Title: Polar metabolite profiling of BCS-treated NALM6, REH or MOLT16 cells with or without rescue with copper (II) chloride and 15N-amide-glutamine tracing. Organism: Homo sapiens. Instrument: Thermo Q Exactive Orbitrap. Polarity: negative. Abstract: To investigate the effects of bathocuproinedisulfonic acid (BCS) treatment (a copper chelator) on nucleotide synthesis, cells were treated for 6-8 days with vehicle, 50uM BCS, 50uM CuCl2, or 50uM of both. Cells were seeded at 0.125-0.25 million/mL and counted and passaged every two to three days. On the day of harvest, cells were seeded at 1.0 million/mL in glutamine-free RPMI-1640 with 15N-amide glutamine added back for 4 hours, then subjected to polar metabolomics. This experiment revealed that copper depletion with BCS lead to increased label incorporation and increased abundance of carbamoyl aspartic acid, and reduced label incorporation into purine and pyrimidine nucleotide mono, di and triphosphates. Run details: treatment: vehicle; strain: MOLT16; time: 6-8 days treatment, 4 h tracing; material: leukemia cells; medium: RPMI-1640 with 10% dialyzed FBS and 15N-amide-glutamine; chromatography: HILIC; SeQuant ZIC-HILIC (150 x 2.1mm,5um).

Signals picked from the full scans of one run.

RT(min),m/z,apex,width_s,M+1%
10.35,635.042,6.7e5,13,-
10.35,619.082,3.0e5,16,-
10.35,653.052,2.2e5,15,-
10.35,411.048,1.9e6,19,-
10.35,147.038,1.4e6,20,-
10.35,191.030,1.4e6,12,-
10.35,152.982,1.2e6,29,-
10.35,385.052,9.5e5,17,-
10.35,191.091,8.3e5,12,-
10.35,147.079,8.0e5,19,-
10.35,86.033,6.2e5,16,-
10.35,147.022,4.9e5,9,-
10.35,505.033,4.1e5,13,11
10.35,89.013,4.0e5,19,-
10.35,87.030,3.6e5,16,-
10.35,299.039,3.5e5,19,-
10.35,294.994,3.0e5,4,-
10.35,558.096,2.6e5,13,-
10.35,586.993,2.5e5,23,-
10.35,576.107,1.8e5,12,-
10.35,531.105,1.4e5,17,-
10.35,144.032,1.4e5,10,-
10.37,512.090,6.4e5,20,22
10.37,251.018,3.6e5,19,-
10.38,155.000,7.5e5,22,-
10.38,461.025,4.6e5,19,26
10.38,367.071,2.4e5,31,-
10.38,424.055,2.1e5,7,-
10.38,234.063,2.0e5,33,-
10.38,406.993,2.0e5,10,-
10.38,427.008,1.5e5,3,-
10.38,327.047,1.4e5,4,-
10.40,128.982,6.4e5,23,-
10.40,100.012,6.2e5,7,-
10.40,174.014,3.9e5,26,-
10.40,615.016,3.3e5,9,-
10.40,251.042,2.3e5,13,-
10.40,140.985,2.2e5,9,-
10.40,138.987,1.8e5,6,-
10.40,235.171,1.7e5,4,-
